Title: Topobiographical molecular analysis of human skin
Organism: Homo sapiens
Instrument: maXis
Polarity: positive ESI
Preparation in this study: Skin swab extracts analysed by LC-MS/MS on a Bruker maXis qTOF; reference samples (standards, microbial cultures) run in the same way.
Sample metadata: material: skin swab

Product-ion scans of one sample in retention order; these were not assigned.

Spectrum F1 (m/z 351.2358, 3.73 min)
349.1957;100
179.0475;31
249.1389;31
129.0543;29
292.0698;28
95.0491;26
121.1018;26
151.0995;26
189.1653;26
277.1091;26

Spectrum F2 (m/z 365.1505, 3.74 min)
181.0503;100
223.1314;88
240.1338;88
143.1054;84
345.2189;84
108.0904;80
165.0976;80
211.1443;80
245.1944;80
265.1478;80

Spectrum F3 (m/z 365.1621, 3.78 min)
363.2131;100
331.1955;83
347.0832;79
178.0857;76
319.1841;76
105.0732;69
247.1689;69
339.2312;69

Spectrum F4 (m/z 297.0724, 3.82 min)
209.1176;100
257.2483;82
275.2559;58
239.2388;41
255.0108;41
158.9765;38
125.0586;25
220.0650;21
191.1006;20
176.0365;20

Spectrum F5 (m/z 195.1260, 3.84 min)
105.0335;100
139.0527;52
123.0409;19
176.1487;15
160.0731;13
125.0395;13
126.9559;13
137.0358;13
140.8866;13
175.0738;13

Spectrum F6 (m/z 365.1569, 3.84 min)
313.1107;100
363.2061;97
146.1020;87
210.0535;77
326.0185;77
243.0988;73
250.0967;73
265.1410;73
123.0523;70
228.0492;70

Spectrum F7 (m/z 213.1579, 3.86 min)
105.0333;100
123.0430;32
135.1165;21
177.0914;19
195.1037;17
106.0364;16
99.0432;16
175.1476;13
149.0599;12
106.0536;10

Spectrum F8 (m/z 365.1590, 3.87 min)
285.2833;100
307.2005;89
363.1206;86
233.1423;82
268.1473;75
363.1898;75
208.1102;71
130.0612;68
243.0991;68
155.1071;64

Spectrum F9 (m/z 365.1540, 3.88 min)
191.0840;100
232.0839;100
285.2798;100
253.1462;96
303.1837;96
99.0402;88
122.0398;88
266.1097;88
145.0968;84
151.1114;84

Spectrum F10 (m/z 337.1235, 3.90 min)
335.2224;100
239.1641;53
167.1064;51
240.1182;51
111.0726;49
202.1081;47
233.0998;47
266.0224;47
125.0964;44
195.9823;44

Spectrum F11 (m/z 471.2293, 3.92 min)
309.1480;100
310.1547;19
261.1089;17
162.0631;11
115.0554;10
147.0795;10
281.1482;9
163.0730;9
261.0780;9
217.1023;7

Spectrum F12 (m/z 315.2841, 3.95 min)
212.2011;100
149.0590;22
213.2036;14
105.0334;13
150.0612;6
155.1414;5
234.1210;5
229.0894;4
298.2314;4
249.0259;4

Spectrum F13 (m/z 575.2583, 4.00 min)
337.1036;100
261.1076;35
105.0345;16
337.1617;15
338.1136;11
262.1125;11
447.0763;9
514.1535;9
558.4125;9
153.1272;8

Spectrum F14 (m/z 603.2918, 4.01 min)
365.1357;100
366.1373;30
261.1122;18
262.1157;12
175.0739;8
187.1200;8
239.1519;7
316.0660;7
469.1644;7
133.1081;7

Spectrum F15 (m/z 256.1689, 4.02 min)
163.0750;100
105.0331;27
164.0780;18
239.1290;5
233.2001;4
136.1206;4
106.0350;4
112.1206;3
117.0914;3
95.0820;3

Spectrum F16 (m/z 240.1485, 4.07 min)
163.0759;100
105.0318;34
164.0775;16
237.1055;6
188.0866;5
123.0457;5
107.0490;5
203.9410;4
215.1002;4
226.9997;4

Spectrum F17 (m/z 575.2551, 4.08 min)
337.1040;100
261.1092;29
338.1122;27
339.1008;14
191.0648;7
358.0807;7
269.0791;7
216.1101;7
228.1362;7
245.0788;7

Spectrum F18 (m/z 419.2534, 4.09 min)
401.2159;100
213.1120;63
227.1260;51
245.1355;38
231.1216;33
383.2039;29
402.2185;25
97.1010;13
261.1103;13
246.1420;11

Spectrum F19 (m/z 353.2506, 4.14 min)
351.2144;100
99.0463;50
336.2425;50
133.0279;46
140.8985;46
152.1104;46
302.1757;46
220.0239;44
289.1787;42
153.1051;40

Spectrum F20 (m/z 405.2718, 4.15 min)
387.2376;100
217.1426;36
388.2395;35
369.2267;33
245.1373;25
227.1264;14
218.1508;12
246.1434;12
403.2084;11
171.1019;9

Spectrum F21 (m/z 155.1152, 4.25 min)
109.1008;100
137.0950;22
109.0667;15
95.0878;14
107.0851;11
110.1057;9
113.0615;9
99.0411;8
99.0799;8
106.9893;8

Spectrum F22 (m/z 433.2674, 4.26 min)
245.1382;100
227.1277;54
415.2313;51
397.2234;21
416.2321;15
107.0865;13
246.1413;13
228.1295;12
171.1038;10
398.2121;8

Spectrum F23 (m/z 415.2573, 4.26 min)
171.1037;100
397.2225;60
227.1287;54
189.1126;47
261.1154;45
159.1162;30
179.0367;28
244.1275;26
406.1508;26
244.0685;25

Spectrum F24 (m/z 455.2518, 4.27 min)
296.8871;100
207.1077;87
324.1870;87
403.2552;87
211.0865;83
125.0053;80
453.2104;80
105.0345;73
151.0432;73
261.1357;73

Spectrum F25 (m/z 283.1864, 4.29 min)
107.0501;100
189.1283;37
108.0517;16
147.0838;13
133.0623;12
281.2114;8
98.0673;8
259.1284;8
281.1760;8
132.0505;7

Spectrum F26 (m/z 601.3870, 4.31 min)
283.1687;100
107.0478;62
284.1733;36
147.0800;26
285.1746;16
108.0509;16
189.1278;15
261.1098;12
265.1443;9
119.0907;8

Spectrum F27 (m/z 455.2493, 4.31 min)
453.1971;100
107.0489;81
354.0988;74
275.1695;60
155.0985;58
262.1228;56
267.1065;54
303.0435;54
193.0739;51
345.1336;51

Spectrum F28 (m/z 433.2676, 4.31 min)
415.2325;100
227.1276;72
245.1386;57
416.2311;21
397.2220;16
228.1313;12
398.2226;12
189.1095;10
171.1037;9
354.0865;7

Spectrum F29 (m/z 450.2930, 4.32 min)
415.2334;100
227.1259;73
397.2213;34
416.2380;29
245.1370;25
107.0860;14
246.1408;13
398.2265;10
125.0949;10
228.1320;10

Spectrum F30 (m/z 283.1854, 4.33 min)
107.0488;100
189.1265;38
133.0641;11
153.1616;9
190.1331;8
281.1398;8
109.1013;7
91.0525;7
108.0528;7
115.0723;7

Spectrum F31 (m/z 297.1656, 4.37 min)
107.0483;100
257.2455;37
133.0625;22
179.1405;11
95.0839;10
275.2517;9
205.0145;8
108.0539;8
204.0887;8
255.2575;8

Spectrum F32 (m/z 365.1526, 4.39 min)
243.1018;100
177.1264;90
305.0890;79
206.0789;76
363.2572;76
237.0045;72
331.2193;72
153.0214;69
163.1059;69
249.1419;69

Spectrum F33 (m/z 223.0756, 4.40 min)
207.0338;100
118.9977;51
209.0157;51
190.9972;38
162.0072;35
137.0617;34
153.0042;32
187.1390;32
198.9858;32
207.1390;31

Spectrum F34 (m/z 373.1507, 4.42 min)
270.0815;100
153.0182;95
327.0514;93
183.1005;80
282.0539;77
299.0657;75
285.0369;73
343.0823;70
182.1155;61
315.0820;61

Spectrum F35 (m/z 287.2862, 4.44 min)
226.2169;100
285.2757;27
227.2188;16
113.0573;14
258.1211;10
285.1389;10
237.1091;10
247.1334;9
100.0778;8
177.1687;8

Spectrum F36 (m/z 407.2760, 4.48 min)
209.1172;100
251.1323;75
238.0402;69
372.2433;69
298.1696;64
370.0984;64
203.1072;61
369.1505;61
197.0303;58
313.0616;58

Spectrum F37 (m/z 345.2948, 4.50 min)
226.2156;100
227.2224;15
163.0745;10
105.0326;7
164.0773;4
107.0902;4
259.1252;3
304.9850;3
137.0687;3
248.1263;3

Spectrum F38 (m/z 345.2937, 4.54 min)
226.2164;100
163.0748;22
105.0333;18
227.2198;9
219.1048;6
227.1227;6
157.0865;6
343.2239;6
225.1465;5
155.1092;5

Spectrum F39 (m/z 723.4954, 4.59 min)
365.2769;100
366.2806;38
240.2315;15
381.2527;13
541.4031;13
307.2758;12
343.2944;12
367.2911;10
451.2859;9
487.7856;9

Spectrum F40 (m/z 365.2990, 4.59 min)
262.2147;100
307.2732;55
126.0526;43
240.2318;26
263.2140;23
308.2741;18
199.1543;9
362.2653;8
114.0531;8
133.0669;8

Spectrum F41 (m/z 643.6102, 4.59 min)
240.2319;100
343.2961;90
301.2835;29
344.2983;21
241.2357;19
303.2974;6
345.3006;6
183.1789;5
123.1164;4
146.1142;3

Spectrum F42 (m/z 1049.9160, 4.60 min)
707.5675;100
365.2779;87
708.5718;45
240.2319;38
307.2735;32
262.2151;28
366.2820;19
308.2743;13
709.5704;13
263.2180;11

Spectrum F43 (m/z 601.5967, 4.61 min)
301.2860;100
240.2325;54
302.2888;24
241.2347;15
183.1683;5
365.2759;4
245.1540;3
366.2873;2
242.2375;2
362.7651;2

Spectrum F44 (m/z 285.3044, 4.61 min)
240.2321;100
241.2357;14
106.0869;5
200.1268;4
154.1279;4
173.1485;4
155.1440;4
240.1416;4
192.1770;3
95.0840;3

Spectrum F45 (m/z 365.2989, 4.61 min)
240.2305;100
307.2713;52
262.2122;44
241.2353;14
183.1733;14
126.0516;13
349.2684;10
355.7672;9
221.1313;8
363.7275;8

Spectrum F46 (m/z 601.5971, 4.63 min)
301.2860;100
240.2330;60
241.2383;19
302.2882;15
365.1387;15
277.1155;8
103.0814;8
201.7917;8
286.8874;8
240.1983;7

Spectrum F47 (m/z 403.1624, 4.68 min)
211.0209;100
259.0612;71
258.0521;58
183.0279;57
301.0667;55
357.0591;53
388.1125;53
200.0473;42
345.0941;37
175.0739;35

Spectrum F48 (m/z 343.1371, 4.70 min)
240.2324;100
241.2356;32
163.0762;31
311.0851;11
181.0098;10
105.0353;10
328.0940;9
284.0661;8
266.0581;8
133.0668;7

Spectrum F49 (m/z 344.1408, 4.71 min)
240.2307;100
163.0739;33
241.2351;28
105.0337;12
328.0920;10
299.1005;7
153.0169;7
256.0702;6
266.0659;5
314.1494;5

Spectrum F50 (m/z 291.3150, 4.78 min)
289.2932;100
288.2880;11
106.0854;9
107.0900;4
289.2119;4
213.1071;3
249.1384;3
119.0819;3
289.1415;3
178.1331;2

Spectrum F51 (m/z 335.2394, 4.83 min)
333.2041;100
179.9824;69
316.9325;69
257.1128;67
100.8989;61
329.1601;61
219.0988;58
227.1945;58
242.0971;58
273.0630;58

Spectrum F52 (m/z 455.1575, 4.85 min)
453.2341;100
440.1107;88
425.0820;73
133.0990;56
233.1819;56
127.1058;54
171.0098;54
203.1866;54
218.8870;54
339.2019;51

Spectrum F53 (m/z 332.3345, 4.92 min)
149.0600;100
98.9847;16
176.9880;16
252.9929;14
270.2746;14
174.9923;13
286.1471;11
162.1171;10
250.9181;10
261.2288;10

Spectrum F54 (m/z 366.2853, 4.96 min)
348.2536;100
349.2544;23
243.0956;12
281.1146;12
109.0972;12
170.0783;12
122.0971;11
122.1212;11
244.0957;11
317.1661;11

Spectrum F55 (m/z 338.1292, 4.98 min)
336.2265;100
336.2751;84
272.1602;72
121.1083;69
288.1314;69
307.1693;66
175.0712;62
258.9203;62
274.2239;62
300.2054;62

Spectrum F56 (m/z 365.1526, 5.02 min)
348.2535;100
170.0828;66
163.0602;45
257.9838;39
123.0436;34
243.0818;34
151.0945;31
205.1922;31
235.0131;31
287.0357;30

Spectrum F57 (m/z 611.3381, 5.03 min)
365.1415;100
403.2166;94
609.3031;76
131.0722;70
229.0963;70
593.9622;67
207.1220;61
386.2286;61
162.1020;58
291.1938;58

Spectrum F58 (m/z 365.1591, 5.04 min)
243.1036;100
348.2535;86
246.1322;64
144.0976;48
147.0553;48
153.1223;48
262.2066;48
313.0934;48
326.8521;45
363.2245;38

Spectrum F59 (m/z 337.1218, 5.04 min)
161.1264;100
292.1615;96
297.1886;88
275.1598;84
278.2520;84
299.1557;84
314.0615;84
331.1579;84
335.2132;84
189.0176;80

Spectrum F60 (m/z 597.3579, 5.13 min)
595.3423;100
337.1516;75
227.1255;45
109.0702;44
357.1820;35
397.2196;35
171.1007;33
455.2135;33
125.0920;32
229.1405;32

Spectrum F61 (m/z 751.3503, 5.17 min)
437.1942;100
438.1959;43
439.1949;11
337.1045;6
546.4780;6
98.1047;5
265.1445;5
304.1211;5
571.7067;5
161.0961;4

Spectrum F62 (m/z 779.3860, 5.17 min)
437.1925;100
438.1966;46
268.2628;11
365.1307;11
439.2014;10
371.3215;7
415.2071;7
547.3289;6
105.0671;6
211.2165;6

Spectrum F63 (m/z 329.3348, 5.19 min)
268.2638;100
269.2662;24
149.0589;16
270.2652;7
198.0529;6
207.1047;6
259.1570;5
133.1012;5
167.1063;5
95.0858;5

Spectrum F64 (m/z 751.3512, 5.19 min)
437.1933;100
438.1976;25
415.2110;16
337.1040;9
268.2644;6
303.1181;6
221.1428;6
157.0489;6
269.2651;6
749.4279;6

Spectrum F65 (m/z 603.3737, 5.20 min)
415.2333;100
227.1297;51
397.2196;41
416.2346;35
585.3272;32
567.3146;30
125.0961;19
586.3254;16
568.3183;13
398.2231;11

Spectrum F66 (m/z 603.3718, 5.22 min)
227.1279;100
415.2326;98
397.2231;74
585.3289;46
416.2351;28
567.3195;26
398.2294;17
568.3226;17
586.3260;17
417.2408;13

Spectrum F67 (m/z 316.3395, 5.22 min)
149.0612;100
105.0321;59
150.0668;43
214.9954;30
171.1048;29
172.1375;29
281.2116;28
258.1182;27
279.2288;24
293.1446;24

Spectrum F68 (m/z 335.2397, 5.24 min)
234.0693;100
139.0755;92
299.1661;92
149.0646;88
182.1548;84
195.0984;84
219.9649;84
185.9470;80
280.1689;80
317.2149;60

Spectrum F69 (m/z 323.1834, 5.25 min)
176.0820;100
133.0633;80
151.0742;68
185.0953;67
107.0496;56
121.0667;48
177.0871;46
203.1093;43
259.1678;41
131.0499;40

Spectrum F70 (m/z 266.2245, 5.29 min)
178.0644;100
165.0490;96
212.1508;93
251.1985;90
100.0739;86
128.0647;86
159.0787;86
105.0711;83
109.0993;83
198.9606;83

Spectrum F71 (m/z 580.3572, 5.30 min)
337.1048;100
338.1085;34
335.2157;22
337.2329;14
336.2197;11
226.2317;7
232.1357;6
288.1889;6
307.2321;6
499.2377;6

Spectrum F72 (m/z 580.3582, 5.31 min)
337.1033;100
335.2177;33
338.1111;18
337.2232;8
542.3640;8
336.2247;7
131.0904;7
184.9966;6
209.1038;6
266.2120;6

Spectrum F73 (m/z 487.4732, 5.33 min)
244.2269;100
245.2301;23
227.2006;14
226.2152;12
245.1462;8
109.1014;7
266.2085;7
244.1152;5
457.1968;5
235.0223;4

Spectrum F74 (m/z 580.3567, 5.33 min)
337.1056;100
338.1102;16
335.2124;14
266.2093;9
336.2169;9
108.0449;8
155.1488;7
169.1016;7
195.0401;7
580.3523;7

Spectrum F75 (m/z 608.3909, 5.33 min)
365.1348;100
366.1380;36
553.3408;11
365.1975;9
433.1087;8
366.0439;7
257.0746;7
398.2484;7
121.1018;7
127.0744;7

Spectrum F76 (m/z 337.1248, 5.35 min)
335.2189;100
163.0730;20
222.0784;17
245.0793;16
151.0995;14
153.0954;14
219.1373;14

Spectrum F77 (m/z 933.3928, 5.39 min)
619.2243;100
469.0466;45
620.2261;35
371.0793;34
451.0365;26
389.0892;22
347.0094;18
621.2316;17
345.0639;15
622.2302;14

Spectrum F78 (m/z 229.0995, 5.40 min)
151.0396;100
105.0318;24
140.0642;20
220.9951;15
163.9433;14
123.0413;13
138.1227;13
153.0435;13
179.0074;13
95.0470;13

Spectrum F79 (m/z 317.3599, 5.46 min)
149.0599;100
105.0330;24
150.0624;20
263.2363;13
245.2233;11
133.1012;10
111.1142;8
153.0705;7
115.0403;6
107.0818;6

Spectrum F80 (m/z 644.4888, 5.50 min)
258.2420;100
259.2469;28
260.2495;12
240.2285;7
306.8884;7
455.2259;7
303.8989;6
625.3768;6
229.9355;6
213.1131;6

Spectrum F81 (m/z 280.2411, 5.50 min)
115.0566;100
261.1772;100
142.0713;92
253.1527;85
223.1073;81
254.1595;81
93.0687;77
137.1314;73
153.1197;73
175.1658;73

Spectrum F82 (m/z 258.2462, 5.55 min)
258.2425;100
241.2168;47
240.2320;33
183.1740;20
242.2211;11
109.1006;7
95.0839;6
165.1635;5
97.0999;4
110.1067;4

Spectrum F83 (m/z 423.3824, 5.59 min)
320.2943;100
321.2990;32
107.0840;11
382.1502;6
229.9297;5
322.3025;5
240.1227;5
323.1282;5
283.1785;4
307.1310;4

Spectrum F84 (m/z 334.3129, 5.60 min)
149.0605;100
105.0349;23
156.1484;10
157.0814;8
269.1511;8
281.2484;8
156.9942;7
253.0200;7
150.0627;7

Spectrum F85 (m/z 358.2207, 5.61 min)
191.1067;100
163.0757;52
161.0948;26
135.0827;13
105.0336;11
226.2156;10
173.0908;9
129.0656;8
133.0852;8
318.9958;8

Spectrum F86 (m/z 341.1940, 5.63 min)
191.1068;100
133.0643;23
325.1439;22
135.0802;18
163.0759;15
173.0959;12
192.1099;7
105.0333;6
105.0704;6
145.0643;6

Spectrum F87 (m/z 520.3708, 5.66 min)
184.0724;100
502.3390;40
104.1055;31
124.9998;21
163.0748;21
174.0863;21
255.0895;21
254.1441;20
267.9686;20
319.2021;20

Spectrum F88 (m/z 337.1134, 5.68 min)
295.1632;100
255.9221;96
193.1622;88
331.2124;88
100.0361;83
176.0698;83
239.2320;83
251.0632;83
257.0525;83
335.1717;83

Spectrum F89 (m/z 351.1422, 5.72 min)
173.1563;100
174.0391;69
223.1017;67
105.0712;64
155.0152;62
194.8597;59
194.0529;56
290.1771;56
117.0903;54
163.0756;54

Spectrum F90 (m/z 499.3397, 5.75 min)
209.1528;100
285.1157;100
252.1196;96
239.1028;92
385.2357;92
178.0937;88
251.1923;88
346.2022;88
218.0760;83
308.1458;83

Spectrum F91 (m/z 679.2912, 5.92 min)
337.1045;100
365.1333;99
366.1391;30
338.1076;27
339.1137;12
337.1856;11
317.1783;9
163.0756;7
187.0086;7
318.6801;7

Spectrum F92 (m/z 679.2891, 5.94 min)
337.1047;100
365.1338;72
338.1056;28
366.1373;17
367.1389;9
454.2385;7
219.9236;6
239.1027;6
257.1606;6
295.2279;6

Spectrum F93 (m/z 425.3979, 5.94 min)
322.3105;100
323.3122;22
365.1405;9
133.0829;9
160.1310;8
410.3729;7
125.1320;7
212.2058;7
423.2329;7
222.0456;6

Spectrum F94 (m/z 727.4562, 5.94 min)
385.2671;100
386.2721;25
381.1102;14
196.0953;10
365.1396;9
223.1491;9
382.1090;9
117.0945;9
211.0951;9
232.9694;8

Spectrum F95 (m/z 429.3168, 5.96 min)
323.3161;100
322.3092;75
241.1453;70
196.0934;67
182.1140;60
141.0905;49
419.3017;47
113.0616;46
183.1597;44
261.1736;44

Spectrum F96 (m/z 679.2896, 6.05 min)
365.1382;100
366.1402;30
337.1050;28
338.1090;17
337.2050;11
369.2185;11
471.3549;9
185.0995;8
241.1548;8
418.2279;8

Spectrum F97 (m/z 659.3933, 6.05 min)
365.1346;100
366.1382;24
317.2148;12
318.2189;12
258.8310;9
209.1127;8
207.0993;8
255.2324;8
362.1216;8
322.2285;7

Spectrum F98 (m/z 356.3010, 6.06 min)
163.0763;100
105.0332;47
227.1280;24
222.0755;6
165.0881;5
313.2990;5
329.1460;5
104.9164;5
134.0941;5
133.0853;5

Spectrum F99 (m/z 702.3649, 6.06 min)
365.1367;100
163.0754;44
343.1548;21
105.0333;13
344.1559;5
164.0775;4
106.0376;3
361.2372;3
360.1816;3

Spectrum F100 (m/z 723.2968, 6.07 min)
381.1100;100
382.1111;44
383.1199;15
721.4724;13
384.1215;8
278.1658;6
231.0405;6
365.1371;6
443.0666;6
366.1428;5

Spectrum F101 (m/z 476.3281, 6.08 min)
191.1064;100
309.2059;22
192.1105;11
323.1605;10
173.0954;10
107.0490;9
135.0784;9
253.1419;7
235.1716;6
324.1607;6

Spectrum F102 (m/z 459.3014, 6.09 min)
191.1060;100
135.0787;27
309.2049;17
107.0479;14
192.1090;14
209.1156;12
223.1104;12
145.0658;11
173.0907;11
163.0748;10

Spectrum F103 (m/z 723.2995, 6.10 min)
381.1105;100
382.1116;23
383.1098;14
379.1485;6
105.0337;5
365.1323;5
630.8434;3
384.3932;3
392.1750;3
405.1819;3

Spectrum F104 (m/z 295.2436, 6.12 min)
277.2164;100
151.1115;37
278.2217;33
249.2221;27
259.2086;21
257.2483;19
135.1152;17
175.1122;16
109.0630;16
123.1186;14

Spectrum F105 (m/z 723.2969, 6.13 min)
381.1089;100
382.1133;53
383.1072;18
365.1367;9
111.0308;4
107.0799;4
124.0779;4
273.0598;4
278.2222;4
379.3272;4

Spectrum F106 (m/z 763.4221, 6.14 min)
421.2316;100
422.2360;17
365.1349;14
221.0540;6
146.9821;5
420.1878;5
436.0958;4
423.2387;4
366.1374;4
321.1409;4

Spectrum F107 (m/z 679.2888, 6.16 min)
365.1357;100
337.1063;59
366.1417;26
367.1487;12
365.1906;11
190.1233;8
337.2088;8
612.1674;8
497.2712;7
339.2598;7

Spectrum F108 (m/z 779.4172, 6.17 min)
365.1342;100
366.1407;29
438.2273;10
211.0285;6
369.1577;6
620.4445;5
366.2260;5
385.1572;5
398.6805;5
209.0519;5

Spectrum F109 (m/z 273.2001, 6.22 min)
255.1734;100
197.1311;99
225.1268;77
129.0693;34
256.1762;31
198.1314;26
128.0611;26
155.0820;26
213.1569;24
142.0809;22

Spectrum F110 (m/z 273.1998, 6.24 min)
255.1726;100
225.1312;72
197.1304;71
182.1107;37
210.1036;33
226.1378;27
129.0694;25
198.1345;25
256.1742;25
181.1016;22

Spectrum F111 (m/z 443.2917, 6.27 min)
363.3097;100
195.1229;33
364.3116;23
133.0849;14
196.1188;9
128.0737;8
381.1842;8
169.1921;8
113.1292;7
257.2435;7

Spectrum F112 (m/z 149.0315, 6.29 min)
121.0285;100
84.0207;36

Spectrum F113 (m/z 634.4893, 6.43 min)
617.4274;100
291.2344;30
319.2252;27
337.1073;27
283.1171;24
133.0860;23
618.4409;23
340.1613;21
339.1529;18
135.0811;14

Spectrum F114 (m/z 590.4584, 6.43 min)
573.4005;100
574.3968;61
221.1449;27
253.1435;22
335.2640;22
323.1820;20
485.3456;20
177.1144;18
447.2610;18
291.2302;17

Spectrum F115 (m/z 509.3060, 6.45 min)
429.3192;100
507.3296;85
430.3210;16
424.3631;11
327.1950;9
431.3192;9
233.1558;8
485.8175;8
486.8026;7
157.1288;6

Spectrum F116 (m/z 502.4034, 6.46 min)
485.3474;100
407.3353;85
359.2078;37
424.3652;33
291.2320;18
486.3503;17
408.3393;12
133.0837;11
253.1465;11
121.0646;11

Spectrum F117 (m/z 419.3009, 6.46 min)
163.0744;100
339.1754;87
105.0331;69
164.0697;48
207.1363;46
271.1936;46
122.0159;42
136.0882;42
233.1850;42
275.8594;42

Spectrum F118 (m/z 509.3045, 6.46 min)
507.3300;100
429.3200;66
430.3243;17
431.3221;9
409.3391;7
424.3651;6
135.1158;6
183.1032;5
247.8758;5
432.3252;5
